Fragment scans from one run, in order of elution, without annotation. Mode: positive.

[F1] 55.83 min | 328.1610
56.9910=8
91.0990=8
98.9760=21
221.1861=81
224.9510=41
227.0650=7
233.1020=4
234.0440=6
238.9820=100

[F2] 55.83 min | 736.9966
356.8271=27
372.9490=17
384.9740=50
399.9220=24
400.8500=13
426.9110=54
441.8000=23
468.3430=18
468.9131=58
483.9181=14
484.8251=14
510.5610=32
510.9590=80
514.5601=19
514.9500=16
525.9531=68
552.9930=94
557.7170=17
616.8771=20
619.9650=28
658.0790=14
658.9940=100

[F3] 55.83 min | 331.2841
54.8910=10
56.9981=33
71.0380=31
73.0080=8
80.9800=12
84.9950=17
91.0080=8
92.0530=11
95.0210=28
96.9860=7
99.0650=100
108.1141=11
109.1200=13
117.0401=10
149.0611=14
158.8391=8
177.1200=6
228.9640=40
246.9030=7
271.0000=36
285.2220=7
313.2771=15

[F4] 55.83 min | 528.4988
85.0500=5
86.0171=7
104.0950=63
184.0360=100
258.0700=5
411.0810=4
511.3940=20
512.0880=4

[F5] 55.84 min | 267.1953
54.9690=32
57.0550=100
57.9760=29
58.9730=36
68.9200=55
70.9480=27
72.9891=29
81.0920=32
82.9491=28
84.9350=40
95.0581=42
111.0401=46
114.0791=24
121.0790=30
123.0601=32
149.1480=26
154.0590=27
190.0500=26
195.1001=26
225.9431=37
250.0860=50
251.1780=22

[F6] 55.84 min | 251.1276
56.9680=16
58.9460=100
95.0561=15
99.0330=26
104.9670=4
120.0201=8
149.0000=26
153.0510=8
163.0580=4
177.1461=6
191.2130=4
195.1010=5
209.1570=4
233.1350=14

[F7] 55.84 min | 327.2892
56.9600=19
58.9830=5
67.0290=8
69.0611=6
85.0471=11
95.0050=18
98.9210=100
109.1301=10
126.9960=8
137.0040=6
151.9560=8
152.9230=22
161.0910=5
170.9420=10
174.9200=11
214.8010=5
227.9940=8
228.8690=6
232.9991=39
250.9590=19
256.9910=5
309.1720=10

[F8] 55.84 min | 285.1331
54.9931=16
57.0070=57
62.9150=19
71.0520=28
83.0870=23
84.9700=19
88.0290=26
89.1260=17
95.0470=31
98.9850=49
123.1450=17
124.9070=21
142.0690=25
143.0331=17
144.0930=23
160.9110=27
224.8780=13
243.0891=19
257.1601=13
266.9400=16
268.9051=100
271.1400=17

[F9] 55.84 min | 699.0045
91.1171=12
149.0280=41
166.9290=26
221.1000=74
222.0820=56
224.9350=60
226.0240=45
239.0260=100
240.0880=48
295.1100=66
296.1640=31
299.0870=57
299.9460=29
300.2530=13
313.0981=11
369.0891=19
370.1170=28
430.7630=11
514.9780=14
533.0051=15
556.8160=22
634.9920=16

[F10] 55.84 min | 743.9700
146.9740=8
184.0770=100
286.1241=15
287.1240=9
297.1001=8
384.9061=7
415.9510=31
470.7401=7
471.7241=10
499.9300=12
510.8770=9
513.4501=11
514.7781=36
528.7100=21
529.1220=7
541.8500=65
554.9130=8
565.0360=8
569.8940=14
622.8340=16
623.5161=7
623.8390=21

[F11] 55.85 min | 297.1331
54.9121=17
57.0141=33
69.0181=12
70.9900=8
72.9581=20
75.0061=6
81.0280=10
82.9950=13
85.1080=7
91.0080=26
93.1190=11
95.0510=6
97.0390=15
111.1460=12
121.0891=7
133.1280=5
225.1000=33
226.0580=25
226.9780=100
228.9940=17
281.0740=13
283.0900=16

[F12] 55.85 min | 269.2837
54.9201=30
57.0150=31
68.9880=13
71.0570=6
81.0360=5
83.0791=10
85.0360=5
95.0850=9
97.1080=7
99.0461=100
124.9950=4
149.0920=4
185.0910=6
194.9831=7
209.1500=5
212.9720=5

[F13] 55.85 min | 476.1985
88.0680=33
142.0180=100
149.1211=45
169.0800=23
224.0580=31
224.9391=28
226.0341=35
228.0400=35
239.2090=23
240.0840=40
241.0011=51
284.1670=25
284.8730=26
296.0360=26
297.1431=39
298.0670=37
299.9390=26
301.0171=28
302.0660=29
355.9480=22
371.0400=31
372.1110=71

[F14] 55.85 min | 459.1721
72.9810=40
73.9470=16
91.0370=28
149.0440=60
149.9720=30
158.9301=42
167.0870=60
168.0510=46
221.0281=57
222.1090=38
224.8821=49
225.1971=65
226.1100=94
239.0910=100
240.0570=71
282.2610=18
294.8820=13
296.0850=23
298.9890=60
300.0240=95
370.0670=13
383.2910=36

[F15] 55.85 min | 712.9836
355.6940=23
380.4390=26
381.8620=74
397.0021=32
422.9910=28
423.5120=54
423.9301=100
465.9150=99
480.6650=60
492.9200=23
507.8070=100
508.1360=64
511.5970=52
512.0031=30
518.9860=31
533.7230=21
539.9081=49
561.0891=22
562.0060=39
575.9481=97
589.0770=27
602.9780=66

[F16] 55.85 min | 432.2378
69.0300=9
72.9530=6
73.9551=13
98.9460=15
119.0940=100
135.0100=46
147.0100=6
200.9970=5
221.1300=5
225.9421=4
281.0880=6
346.0230=4
360.8361=10
361.9170=12
397.2971=4
414.1170=7

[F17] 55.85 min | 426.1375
101.0160=12
228.9930=52
271.0540=32
349.0580=16
355.7510=100
357.7640=5
383.7800=25
397.8960=5

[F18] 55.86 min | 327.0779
56.9260=5
73.0330=5
90.9861=6
97.1360=5
98.9741=15
221.1100=69
225.0441=33
238.9710=100

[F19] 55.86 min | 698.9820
72.9811=20
148.9560=35
167.0870=43
167.9701=21
221.1210=87
222.0300=27
224.9610=66
225.2690=35
226.0110=22
239.0990=100
240.1081=50
295.0680=67
296.0780=36
299.0460=57
300.0200=48
369.1620=41
370.2900=29
514.8481=16
529.8770=23
556.9340=41
588.9460=18
634.9481=43

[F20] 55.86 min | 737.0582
368.3480=17
384.7320=39
385.1930=26
400.1100=18
400.7191=18
426.8470=36
441.9991=18
468.6960=44
482.8140=28
483.5180=17
483.8850=23
510.9531=68
514.7560=28
525.5910=18
526.0190=42
537.8810=21
552.9880=100
584.9890=35
616.9650=21
619.8670=25
658.9901=84
719.0171=16

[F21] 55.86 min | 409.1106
54.8910=7
69.0520=9
71.0520=13
101.0341=14
135.1310=10
149.1620=11
169.0870=7
192.9740=8
229.0351=100
231.0060=16
271.0180=78
288.9761=8
309.0721=7
333.0630=9
349.1131=12
352.6550=8
353.0570=13
354.7500=10
355.2121=17
356.9540=10
363.9641=7
381.1940=10

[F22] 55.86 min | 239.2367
54.9810=9
56.9410=28
68.9611=12
73.0180=41
81.0090=11
83.0770=9
85.0291=7
89.0530=19
91.0920=49
95.0430=10
105.0841=36
108.9490=8
122.9740=8
133.1560=9
150.9900=10
161.0981=11
163.1090=8
165.0850=16
167.0291=6
183.0320=6
197.1270=8
221.0550=100

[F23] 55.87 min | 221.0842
44.9380=4
72.9911=26
74.9720=10
91.0100=23
93.0820=12
99.1090=5
109.1140=4
121.0561=8
135.1290=4
149.0621=100
177.0890=5
209.0311=9

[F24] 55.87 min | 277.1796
56.9560=100
57.9730=49
59.9261=34
91.0020=34
133.0660=23
148.0440=29
159.0600=20
161.8671=18
165.9921=23
171.1680=16
176.0860=29
177.0171=27
190.1921=18
203.1401=43
204.0481=18
205.1140=20
217.1981=21
218.0011=27
221.1510=45
221.9800=55
236.0511=85
260.0060=16

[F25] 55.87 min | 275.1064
44.9431=5
56.9910=19
81.0400=10
83.0200=4
85.0261=7
88.9570=6
95.0330=7
105.0151=100
109.1060=11
123.1040=15
135.0690=5
149.0941=16
173.1011=7
177.0380=9
191.1170=9
197.0790=44
201.1521=9
217.1711=4
219.1540=5
229.1421=6
233.1170=8
257.1510=17

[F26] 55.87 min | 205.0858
57.0290=19
68.9000=12
84.9030=12
87.0850=31
88.0031=19
97.0571=12
105.0601=15
106.9621=13
114.9100=42
119.1030=43
122.1200=17
123.9541=32
133.0060=35
134.0601=18
148.9690=33
150.0440=100
160.1040=20
160.9431=17
162.0820=15
163.8660=22
178.0491=48
188.0660=47

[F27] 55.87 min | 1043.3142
355.8410=19
372.6620=18
384.6770=75
385.1131=28
399.7360=40
400.7870=25
426.6950=29
427.1310=51
466.9411=25
468.8140=94
469.2050=28
484.0040=44
510.0760=34
511.0030=100
518.7180=23
525.8810=79
526.3820=18
551.8400=43
552.8510=96
553.2430=30
585.0081=28
600.5361=20

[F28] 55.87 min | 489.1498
104.9970=100
119.1320=16
122.9940=51
148.9231=11
167.0130=26
183.1451=9
233.0080=8
241.1730=9
265.9400=9
317.2771=8
327.2881=7
328.1660=28
369.2060=8
393.0900=8
400.7220=19
401.1230=40
411.1570=76
417.6840=7
418.5130=13
418.9660=78
433.3381=25
471.0231=11

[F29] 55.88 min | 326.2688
59.0120=25
69.0570=4
71.0440=11
80.9080=4
84.9910=8
88.0440=25
88.9530=6
100.0820=4
109.0610=4
121.0530=10
133.0430=4
141.9800=4
164.9970=7
183.1681=14
242.0020=100
253.0820=5
266.0581=6
284.1900=6
291.2981=4
309.1241=5

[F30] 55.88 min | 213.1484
56.9271=42
68.9891=100
72.8891=16
81.0340=29
83.0380=24
93.1050=10
95.0950=10
97.0320=14
98.9660=56
107.0191=15
111.1210=26
121.0760=15
126.0370=42
127.0780=14
135.1250=14
139.0551=10
141.0870=41
152.9300=11
157.0541=33
171.1041=19
185.2160=18
195.0530=12

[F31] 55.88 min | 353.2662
54.9860=10
57.0520=33
58.9050=7
69.0390=16
71.0430=13
83.0250=24
85.0630=16
89.0071=7
98.9951=100
99.9610=41
107.1410=7
109.0171=10
111.1170=9
161.0250=7
177.1680=21
187.0250=7
233.1830=12
265.1630=9
283.1831=10
293.1111=13
317.3221=7
335.3230=13

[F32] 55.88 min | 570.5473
69.0100=67
71.0350=73
80.9830=81
83.1080=45
85.0720=97
88.9440=43
93.1271=22
95.0651=100
97.1030=35
98.1110=30
107.0300=21
109.0700=72
111.0730=41
123.1060=59
135.0760=26
136.0380=25
137.0401=46
148.9550=40
151.1360=28
176.9801=35
225.1210=75
553.3430=22

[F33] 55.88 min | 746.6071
184.0260=100
286.1750=23
514.8751=4
541.9100=7
605.4640=4
622.3210=8

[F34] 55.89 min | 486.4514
59.9770=100
102.0940=17
133.0441=5
199.0661=7
313.2681=4
336.3670=9
357.1060=4
358.1520=5
358.9431=11
374.6500=27
376.0911=4
387.1301=11
402.8700=21
403.2930=7
431.0520=6
444.0430=9

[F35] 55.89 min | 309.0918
56.9100=21
58.9541=100
85.0370=5
117.0710=8
123.0001=50
193.1231=4
213.0060=8
249.0820=5
291.1180=5

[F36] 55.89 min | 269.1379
43.0050=5
54.9160=34
56.9630=35
68.9841=6
70.9440=21
81.9820=7
83.0611=11
85.0841=5
88.0671=11
96.9001=7
98.9871=100
100.0800=48
111.0830=7
139.0581=5
154.1750=11
158.0181=20
164.0840=9
168.0591=23
168.9990=6
217.1501=6
228.0751=10
242.0551=7

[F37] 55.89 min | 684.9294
72.9570=23
148.9940=9
225.0871=21
239.1261=36
239.7381=14
300.1250=13
341.1511=10
341.9331=9
355.0370=32
356.0130=19
356.3370=20
358.9350=69
359.2850=27
359.9640=100
426.7921=10
429.1260=37
430.0481=89
476.6530=15
518.8860=15
534.7670=13
552.9750=21
620.9250=20

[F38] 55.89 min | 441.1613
59.0000=17
59.9220=8
98.9680=52
99.9820=15
117.0540=7
149.1491=5
151.0540=4
152.9810=5
199.9410=4
305.8990=5
352.0911=8
353.0800=25
355.4411=8
355.9410=10
357.0291=10
357.4100=18
357.8730=36
371.7300=100
382.1760=6
399.4240=10
399.7820=7
400.1150=16

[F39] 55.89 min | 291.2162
56.9710=22
58.9740=12
80.9750=6
83.0090=8
89.0001=5
95.0740=5
105.0081=22
120.9830=100
123.0570=11
135.0631=9
137.0430=7
149.0800=6
175.0030=6
189.0730=6
197.0250=34
213.0490=12
217.0991=7
231.2360=7
248.8130=5
249.2230=6
263.1360=5
273.1171=9

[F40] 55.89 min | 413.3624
56.9260=19
71.0240=21
73.9961=9
85.1200=15
101.0050=12
111.0450=25
125.1410=5
129.0790=11
189.2040=6
214.1300=7
295.1901=7
301.3101=9
349.1640=6
354.7251=11
355.3350=5
355.8410=10
357.8200=100
368.9970=6
373.4431=6
385.1271=8
385.9801=13
395.0681=9

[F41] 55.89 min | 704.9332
83.0001=5
85.9900=6
184.0910=100
185.0080=24
399.8820=6
400.7670=4
426.7650=6
469.8430=4
470.2551=7
496.7661=11
511.7860=20
512.6550=4
526.0870=5
538.7900=16
620.5360=5
620.9271=14
621.9420=5

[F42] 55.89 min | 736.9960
81.1161=24
355.7171=24
399.7171=44
425.7750=63
467.8441=63
483.9580=28
485.0681=23
496.8790=44
509.8820=43
514.4911=23
517.8320=24
524.9191=37
525.2830=30
539.3911=26
551.9730=100
552.3350=48
554.9720=23
556.7640=43
618.7330=67
647.2210=30
657.7341=60
658.0771=28

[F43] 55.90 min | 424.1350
56.9340=5
89.1110=6
99.0891=100
100.9870=5
142.0760=5
352.0701=15
353.7330=78
355.8750=5
364.1721=5
381.9330=20
415.3340=4

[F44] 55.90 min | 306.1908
56.9580=5
70.9650=7
72.9061=13
88.0770=19
90.0680=5
95.8870=4
97.0550=4
99.0971=100
106.9950=5
109.1070=5
111.0180=11
113.0761=14
120.9001=4
171.0540=7
229.2021=4
246.1541=4
259.9780=5
278.0981=5
288.2300=5

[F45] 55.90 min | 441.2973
56.9790=6
69.0461=4
83.0390=8
97.0220=5
98.9311=100
153.0311=5
158.9690=6
351.9810=28
352.2950=20

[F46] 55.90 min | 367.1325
56.9570=5
69.0660=6
73.9591=5
87.0010=12
88.1020=6
97.9900=5
101.0021=100
105.0201=5
117.1141=6
197.0560=60
198.0030=46
264.1441=5
266.0630=5
304.1490=6
308.1550=4
326.2180=5
350.0321=5
354.1681=5

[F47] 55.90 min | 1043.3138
383.7000=100
384.0840=72
398.8270=32
399.6600=44
424.9741=49
425.9061=44
426.3250=26
439.6820=34
456.3130=37
468.0341=73
482.7931=35
510.0301=55
519.7720=26
524.9150=62
550.7661=44
551.1280=30
552.0961=64
575.5801=32
583.9890=39
698.0520=36
704.0190=32
791.3750=25

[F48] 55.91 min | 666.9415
80.9980=6
95.0981=7
135.0230=7
147.0351=10
161.0301=7
243.2221=7
369.3571=100
414.7090=6
430.7990=7
431.7570=12
445.7241=6
458.9580=20
472.4230=5
473.5770=8
487.8141=5
500.8330=18
514.8510=7
515.8240=27
542.6080=6
542.9501=23
543.3010=8
624.8181=25

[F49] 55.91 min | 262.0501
54.9240=16
56.9230=18
73.9290=13
99.0570=100
112.8490=20
122.1451=13
128.8840=17
139.1041=11
158.8531=38
159.8120=39
160.1820=21
162.9430=13
173.8690=19
175.0740=16
177.9911=83
189.9200=17
191.9820=13
215.1511=11
216.0130=16
220.0930=31
244.1001=30
247.1930=11

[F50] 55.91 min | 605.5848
66.9910=13
70.9700=21
81.0940=28
85.1020=14
95.0800=35
97.0781=19
109.0590=36
264.2590=16
265.1581=26
298.9230=11
299.3101=55
346.2680=100
415.7251=17
429.6720=15
430.9590=25
457.8450=12
499.7000=17
563.6740=12
564.0081=17
570.4110=49
570.7590=22
588.0341=17

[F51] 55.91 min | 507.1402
83.0331=7
123.0730=69
123.9531=37
256.1560=8
353.7950=60
354.3150=11
355.7680=6
367.9990=7
381.6811=100
382.1980=7
395.3061=12
397.0651=7
412.1910=13
414.2041=6
420.1600=7
422.7101=7
423.7870=54
424.4371=8
437.7110=6
465.9870=8
479.4740=7
490.4101=7

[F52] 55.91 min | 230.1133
54.9850=16
56.9820=36
58.0080=16
68.9940=28
69.9781=21
74.0310=12
85.0441=21
88.0820=13
100.0770=100
101.1040=67
109.1330=12
111.1151=14
113.0290=45
113.9580=21
128.1381=17
130.1170=12
141.0531=18
148.1210=16
149.1720=14
155.9860=39
184.1590=52
202.0741=17

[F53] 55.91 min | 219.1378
76.9550=25
77.9280=20
95.0331=100
96.0910=100
96.9880=5
105.0190=18
105.9180=12
132.0191=5
132.8520=8
136.1081=5
141.0030=38
141.8870=43
158.8621=10
159.9480=9
162.9461=5
164.1510=16
177.9570=35
190.0410=6
192.1020=6
202.1391=6
204.0021=8
205.1311=13

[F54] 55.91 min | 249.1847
56.9921=100
59.0370=26
81.0921=24
83.1020=29
86.9901=18
87.9260=19
93.9790=13
98.8841=15
101.0070=47
105.0241=13
116.9670=13
123.0860=14
134.0351=43
149.9820=14
159.1071=15
161.0361=30
162.1260=28
166.0180=18
193.9500=37
204.1121=17
208.2241=14
232.0440=63

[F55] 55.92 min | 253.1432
56.9580=49
66.9781=12
69.0370=37
70.9921=21
80.9301=34
83.0321=17
85.1050=17
94.9970=45
97.0371=26
98.9760=94
109.1061=34
112.9990=14
121.0921=16
123.0480=23
133.0641=13
141.0491=47
155.0720=16
158.9661=12
179.1130=41
197.1040=100
228.9651=17
235.0600=24

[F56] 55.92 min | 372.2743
56.9520=28
71.9690=11
73.0380=78
74.1090=31
91.0201=64
92.0030=21
100.9741=57
102.0400=19
111.0690=81
112.1020=38
129.0190=98
130.0540=36
146.9081=41
147.9980=18
148.9740=15
150.0210=12
249.0811=18
267.0860=15
268.9550=11
285.1030=53
286.0530=100
356.0001=53

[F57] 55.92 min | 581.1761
148.9950=8
196.9900=22
198.0680=22
353.7380=52
380.6680=10
381.3411=9
381.6530=62
382.0150=54
411.0750=12
412.1301=56
422.8990=9
423.8900=100
438.7811=7
465.8040=71
480.0520=8
497.1780=9
507.8500=44
509.3591=8
522.3881=8
539.9790=25
549.9170=21
564.8250=7

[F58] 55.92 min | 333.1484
70.9630=19
76.9520=14
81.0340=12
85.1100=19
94.9341=20
96.9990=38
98.9450=19
119.1161=26
121.1410=26
133.0590=47
137.0471=13
146.9530=17
148.9821=31
150.0781=18
151.0840=14
163.0090=17
197.0220=100
287.0780=13
291.0911=32
304.7810=17
315.1940=42
317.9770=14

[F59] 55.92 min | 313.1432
54.9411=63
56.9711=39
69.0681=19
71.0750=29
80.9780=40
81.9900=15
91.0800=58
92.1171=29
93.0790=24
97.0140=30
121.1060=51
139.1030=100
149.0130=52
150.0020=33
150.9670=16
159.1540=15
185.1100=21
187.1281=12
203.0361=87
225.1040=17
226.0940=58
227.0410=20

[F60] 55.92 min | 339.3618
54.9400=29
56.9551=94
67.0510=23
68.9921=90
70.9551=46
81.0391=45
84.1150=29
85.0711=33
86.0220=20
95.1220=51
97.0821=100
97.9781=40
106.9180=27
114.0590=25
121.1120=32
125.0871=24
128.0870=22
134.9711=25
136.1140=27
149.1550=35
304.2281=62
322.3440=67

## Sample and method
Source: Homo sapiens
MS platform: Orbitrap Eclipse
Sample: material: plasma (NIST SRM 1950 reference material); method: MS/MS in quadrupole linear ion trap
Data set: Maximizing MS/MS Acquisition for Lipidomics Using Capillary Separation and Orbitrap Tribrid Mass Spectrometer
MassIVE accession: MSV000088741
